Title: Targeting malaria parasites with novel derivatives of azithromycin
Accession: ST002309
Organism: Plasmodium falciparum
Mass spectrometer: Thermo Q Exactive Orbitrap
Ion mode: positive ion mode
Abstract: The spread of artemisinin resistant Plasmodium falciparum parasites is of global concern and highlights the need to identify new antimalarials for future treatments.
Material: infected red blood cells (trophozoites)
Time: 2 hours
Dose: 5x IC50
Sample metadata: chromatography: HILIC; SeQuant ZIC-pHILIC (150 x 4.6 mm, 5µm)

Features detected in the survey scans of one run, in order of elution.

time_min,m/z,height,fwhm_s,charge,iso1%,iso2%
4.94,316.178,7.1e4,17,-,-,-
4.94,93.957,7.0e4,10,-,-,-
4.94,172.097,3.7e4,16,-,-,-
4.96,645.542,1.4e5,50,1,33,-
4.96,620.529,8.9e4,9,-,-,-
4.96,592.426,3.1e4,5,-,-,-
4.97,194.084,1.2e5,16,-,-,-
4.97,690.507,7.0e4,9,-,-,-
4.97,199.169,3.5e4,8,-,-,-
4.99,643.527,1.4e5,72,-,-,-
4.99,315.301,1.3e5,25,1,34,-
4.99,801.683,9.9e4,9,-,-,-
5.01,339.290,7.2e4,16,-,-,-
5.02,554.550,5.6e4,20,-,-,-
5.02,172.116,4.9e4,7,-,-,-
5.02,250.188,2.6e4,12,-,-,-
5.04,87.400,9.6e4,4,-,-,-
5.04,692.521,8.2e4,10,-,-,-
5.04,423.408,8.0e4,5,-,-,-
5.04,899.788,3.3e4,7,-,-,-
5.04,815.630,3.2e4,6,-,-,-
5.04,754.534,3.0e4,12,-,-,-
5.04,154.086,2.6e4,17,-,-,-
5.05,268.191,9.0e4,4,-,-,-
5.05,837.683,6.3e4,20,-,-,-
5.05,658.539,6.2e4,5,-,-,-
5.05,522.356,2.8e4,9,-,-,-
5.07,194.118,9.2e4,40,-,-,-
5.07,130.050,6.5e4,6,-,-,-
5.09,423.215,1.3e5,12,-,-,-
5.09,144.982,1.1e5,20,-,-,-
5.10,812.674,5.6e4,14,-,-,-
5.10,616.577,4.7e4,11,-,-,-
5.10,410.338,2.9e4,19,-,-,-
5.12,86.952,5.0e4,12,-,-,-
5.12,193.143,4.4e4,9,-,-,-
5.13,87.624,1.5e5,5,-,-,-
5.13,591.496,7.9e4,20,-,-,-
5.13,87.735,7.7e4,6,-,-,-
5.13,414.235,7.6e4,8,-,-,-
5.13,618.515,7.1e4,9,-,-,-
5.13,146.980,6.6e4,7,-,-,-
5.13,235.154,6.1e4,22,-,-,-
5.13,142.086,5.0e4,9,-,-,-
5.13,809.653,3.0e4,4,-,-,-
5.15,849.773,2.4e4,10,-,-,-
5.18,647.557,7.1e4,12,-,-,-
5.18,455.349,5.8e4,10,-,-,-
5.18,381.323,2.5e4,12,-,-,-
5.20,87.735,7.1e4,5,-,-,-
5.20,799.667,5.6e4,13,-,-,-
5.20,611.543,4.4e4,12,-,-,-
5.20,392.287,4.1e4,14,-,-,-
5.20,658.540,3.9e4,6,-,-,-
5.20,707.540,3.8e4,24,-,-,-
5.20,257.151,3.8e4,11,-,-,-
5.21,87.624,1.4e5,5,-,-,-
5.21,118.086,1.1e5,66,-,-,-
5.21,184.097,4.9e4,19,-,-,-
5.23,690.505,4.5e4,14,-,-,-
5.23,626.571,2.5e4,8,-,-,-
5.23,896.770,2.3e4,7,-,-,-
5.25,791.560,4.8e4,22,-,-,-
5.25,950.811,2.6e4,18,-,-,-
5.26,900.799,9.5e4,26,-,-,-
5.26,875.787,8.1e4,13,-,-,-
5.26,87.735,6.5e4,17,-,-,-
5.26,879.815,5.2e4,6,-,-,-
5.26,156.138,5.1e4,10,-,-,-
5.26,925.803,3.4e4,18,-,-,-
5.26,664.590,2.4e4,8,-,-,-
5.28,383.304,7.8e4,10,-,-,-
5.28,285.279,2.6e4,13,-,-,-
5.29,104.071,5.4e4,20,-,-,-
5.29,802.689,2.7e4,8,-,-,-
5.31,850.784,1.2e5,112,-,-,-
5.31,173.137,6.5e4,4,-,-,-
5.31,370.354,5.9e4,17,-,-,-
5.31,211.083,5.5e4,7,-,-,-
5.31,429.373,4.2e4,17,-,-,-
5.33,650.643,6.8e4,33,-,-,-
5.33,236.181,5.9e4,14,-,-,-
5.33,158.117,3.3e4,9,-,-,-
5.33,130.050,2.8e4,34,-,-,-
5.34,317.171,1.0e5,33,-,-,-
5.34,904.830,9.8e4,114,-,-,-
5.34,123.055,2.3e4,8,-,-,-
5.36,582.582,4.5e4,56,-,-,-
5.36,743.540,4.5e4,10,-,-,-
5.36,738.812,3.7e4,9,-,-,-
5.36,146.118,3.7e4,10,-,-,-
5.36,141.113,3.6e4,29,-,-,-
5.36,737.577,2.4e4,10,-,-,-
5.37,239.149,1.1e5,31,-,-,-
5.37,644.530,6.4e4,14,-,-,-
5.37,135.102,4.7e4,11,-,-,-
5.37,171.101,4.5e4,6,-,-,-
5.37,926.807,4.5e4,17,-,-,-
5.37,786.654,3.5e4,15,-,-,-
5.39,158.154,6.4e4,9,-,-,-
5.39,239.128,4.3e4,9,-,-,-
5.39,172.116,4.2e4,13,-,-,-
5.41,146.081,3.8e4,8,-,-,-
5.41,615.496,3.7e4,6,-,-,-
5.42,256.176,9.2e4,34,-,-,-
5.42,792.557,4.8e4,12,-,-,-
5.42,475.326,4.3e4,16,-,-,-
5.44,358.368,1.0e5,39,-,-,-
5.44,843.729,5.7e4,14,-,-,-
5.44,188.032,3.9e4,5,-,-,-
5.44,300.201,3.8e4,22,-,-,-
5.46,212.149,1.5e5,33,-,-,-
5.46,471.352,1.2e5,35,-,-,-
5.46,486.838,5.1e4,7,-,-,-
5.46,403.280,4.1e4,5,-,-,-
5.46,686.571,3.6e4,28,-,-,-
5.46,664.584,2.3e4,8,-,-,-
5.47,842.722,4.0e4,7,-,-,-
5.47,128.949,2.5e4,16,-,-,-
5.49,318.327,6.7e4,38,-,-,-
5.50,185.129,7.1e4,72,-,-,-
5.50,87.400,5.2e4,16,-,-,-
5.50,152.128,4.2e4,9,-,-,-
5.50,430.323,2.4e4,14,-,-,-
5.52,423.220,6.3e4,11,-,-,-
5.52,848.769,6.0e4,63,-,-,-
5.52,177.127,5.9e4,122,-,-,-
5.52,423.424,4.7e4,11,-,-,-
5.52,799.668,3.5e4,21,-,-,-
5.52,661.561,3.4e4,28,-,-,-
5.52,212.062,3.2e4,3,-,-,-
5.54,231.170,9.9e4,43,-,-,-
5.54,250.119,5.3e4,18,-,-,-
5.54,160.097,4.8e4,5,-,-,-
5.54,796.582,4.2e4,16,-,-,-
5.54,212.078,3.4e4,26,-,-,-
5.54,373.255,3.1e4,18,-,-,-
5.55,423.266,5.4e4,15,-,-,-
5.55,190.108,3.6e4,24,-,-,-
5.57,486.868,1.1e5,126,-,-,-
5.57,899.788,5.4e4,14,-,-,-
5.57,417.811,5.4e4,9,-,-,-
5.57,171.149,5.3e4,116,-,-,-
5.57,641.511,4.4e4,41,-,-,-
5.58,236.073,3.9e4,11,-,-,-
5.58,177.091,2.9e4,13,-,-,-
5.58,316.341,2.3e4,9,-,-,-
5.60,196.126,9.3e4,29,-,-,-
5.60,142.123,3.8e4,16,-,-,-
5.60,174.112,3.2e4,17,-,-,-
5.62,903.820,7.4e4,104,-,-,-
5.62,472.358,3.8e4,35,-,-,-
5.62,285.133,3.6e4,20,-,-,-
5.62,802.690,3.0e4,14,-,-,-
5.62,616.578,2.5e4,15,-,-,-
5.62,139.050,2.4e4,6,-,-,-
5.62,252.181,2.3e4,8,-,-,-
5.63,112.087,4.0e4,11,-,-,-
5.63,393.223,3.3e4,10,-,-,-
5.65,654.830,9.0e4,114,-,-,-
5.65,873.794,4.7e4,4,-,-,-
5.65,236.149,4.6e4,21,-,-,-
5.65,466.844,3.8e4,16,-,-,-
5.67,552.810,6.9e4,114,-,-,-
5.67,872.770,5.7e4,69,-,-,-
5.67,776.610,3.5e4,6,-,-,-
5.67,422.892,3.1e4,6,-,-,-
5.68,183.099,6.3e4,23,-,-,-
5.68,89.060,3.7e4,6,-,-,-
5.68,849.772,3.5e4,51,-,-,-
5.68,633.850,2.9e4,12,-,-,-
5.70,1030.779,6.5e4,106,-,-,-
5.70,922.785,3.4e4,74,-,-,-
5.70,359.371,2.8e4,27,-,-,-
5.70,188.032,2.7e4,13,-,-,-
5.70,201.196,2.6e4,20,-,-,-
5.71,738.812,7.1e4,108,-,-,-
5.71,650.643,3.9e4,12,1,29,-
5.73,198.128,8.6e4,32,-,-,-
5.73,192.160,4.6e4,11,-,-,-
5.73,212.020,4.6e4,8,-,-,-
5.73,215.126,3.4e4,8,-,-,-
5.73,87.735,3.2e4,9,-,-,-
5.73,592.800,3.2e4,44,-,-,-
5.73,146.118,2.5e4,17,-,-,-
5.75,874.785,1.1e5,113,-,-,-
5.75,559.856,4.2e4,9,-,-,-
5.75,648.562,3.9e4,9,-,-,-
5.75,748.330,3.3e4,13,-,-,-
5.75,235.081,3.2e4,25,-,-,-
5.75,592.499,2.9e4,12,-,-,-
5.75,753.562,2.4e4,19,-,-,-
5.75,649.632,2.4e4,29,-,-,-
5.75,132.066,2.4e4,12,-,-,-
5.76,432.315,1.0e5,34,-,-,-
5.76,879.817,5.1e4,52,-,-,-
5.76,788.550,4.0e4,32,-,-,-
5.76,290.296,3.8e4,11,-,-,-
5.80,905.834,5.5e4,67,-,-,-
5.80,927.814,3.1e4,9,-,-,-
